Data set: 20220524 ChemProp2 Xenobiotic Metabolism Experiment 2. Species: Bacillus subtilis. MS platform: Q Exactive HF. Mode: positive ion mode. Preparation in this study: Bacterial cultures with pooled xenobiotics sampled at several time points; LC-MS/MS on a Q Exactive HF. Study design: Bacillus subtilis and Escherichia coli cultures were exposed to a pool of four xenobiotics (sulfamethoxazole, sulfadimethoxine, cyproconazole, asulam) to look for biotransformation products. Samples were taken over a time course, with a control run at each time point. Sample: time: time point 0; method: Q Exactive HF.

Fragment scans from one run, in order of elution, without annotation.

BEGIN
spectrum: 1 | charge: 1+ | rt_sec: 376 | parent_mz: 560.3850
(57.0705,11) (74.0969,100)
(86.0968,3) (303.3133,2)
(542.4907,3)
END

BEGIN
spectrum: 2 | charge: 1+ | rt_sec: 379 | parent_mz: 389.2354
(214.9852,77) (225.0427,51)
(227.0218,76) (229.0009,87)
(241.0375,53) (243.0167,49)
(253.0738,100) (255.0527,58)
(257.0323,80) (269.0686,79)
(281.1050,64) (285.0634,94)
(297.0998,66) (313.0946,93)
END

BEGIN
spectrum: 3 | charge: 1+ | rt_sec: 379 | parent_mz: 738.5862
(55.0548,2) (62.0607,10)
(69.0702,3) (72.0449,38)
(74.0966,2) (81.0702,4)
(83.0857,3) (95.0858,4)
(100.0392,3) (118.0499,100)
(236.1478,2) (303.3459,2)
(308.2943,3) (339.2862,3)
END

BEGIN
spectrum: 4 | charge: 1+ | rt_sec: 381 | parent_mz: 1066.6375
(224.9022,10) (275.1330,6)
(286.1119,7) (355.1223,11)
(365.2512,18) (453.2439,7)
(476.2823,8) (498.2625,7)
(697.3931,5) (698.4749,6)
(715.8563,5) (738.4660,18)
(1048.6188,29) (1066.6384,100)
END

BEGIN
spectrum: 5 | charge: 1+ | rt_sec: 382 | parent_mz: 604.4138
(57.0705,17) (74.0970,100)
(97.9213,3) (99.9647,3)
(100.9756,3) (224.8951,3)
(224.9166,8) (289.1789,4)
(305.0924,8) (361.1562,24)
(417.2194,17) (473.2795,11)
(518.8077,4) (531.3229,12)
END

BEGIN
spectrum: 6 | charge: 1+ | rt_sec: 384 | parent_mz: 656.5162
(57.0705,19) (74.0969,100)
(217.7816,19) (289.0963,2)
(303.3337,3) (345.1596,4)
(359.1761,8) (401.2236,3)
(415.2395,21) (471.3015,47)
(520.2618,2) (527.3630,27)
(583.4279,7)
END

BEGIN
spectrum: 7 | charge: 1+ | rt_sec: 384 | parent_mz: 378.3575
(57.0703,14) (68.9018,5)
(74.0970,100) (80.9200,3)
(82.8963,4) (184.8879,5)
(219.0344,32)
END

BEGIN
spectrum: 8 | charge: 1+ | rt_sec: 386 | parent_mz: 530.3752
(57.0705,11) (74.0969,100)
(289.0982,3) (303.3343,6)
(345.1602,14) (401.2228,32)
(457.2868,7)
END

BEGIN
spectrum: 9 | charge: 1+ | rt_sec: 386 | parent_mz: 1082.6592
(224.9014,9) (286.1147,7)
(289.1490,10) (365.2520,9)
(366.2523,7) (369.1402,7)
(499.2609,6) (699.4856,6)
(718.5008,7) (738.4684,6)
(740.4774,11) (1064.6571,23)
(1081.0586,5) (1082.6558,100)
END

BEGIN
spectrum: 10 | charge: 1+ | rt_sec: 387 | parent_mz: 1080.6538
(219.8459,12) (286.1135,14)
(289.1494,13) (365.2523,16)
(369.1383,14) (453.2445,12)
(476.2848,9) (498.2671,11)
(698.4849,13) (716.4934,6)
(729.4170,7) (738.4730,24)
(1062.6427,23) (1080.6520,100)
END

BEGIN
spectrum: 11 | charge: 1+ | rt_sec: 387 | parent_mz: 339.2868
(69.0705,6) (218.8448,16)
(218.8719,30) (240.3045,4)
(249.1513,4) (303.3377,6)
(310.3103,5) (339.2865,100)
END

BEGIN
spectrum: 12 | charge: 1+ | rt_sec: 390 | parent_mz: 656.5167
(57.0705,12) (74.0969,100)
(171.8535,4) (224.9054,10)
(345.1582,4) (359.1783,7)
(412.1152,4) (415.2409,6)
(456.8192,4) (471.3009,27)
(527.3632,18) (559.4992,4)
(583.4325,6)
END
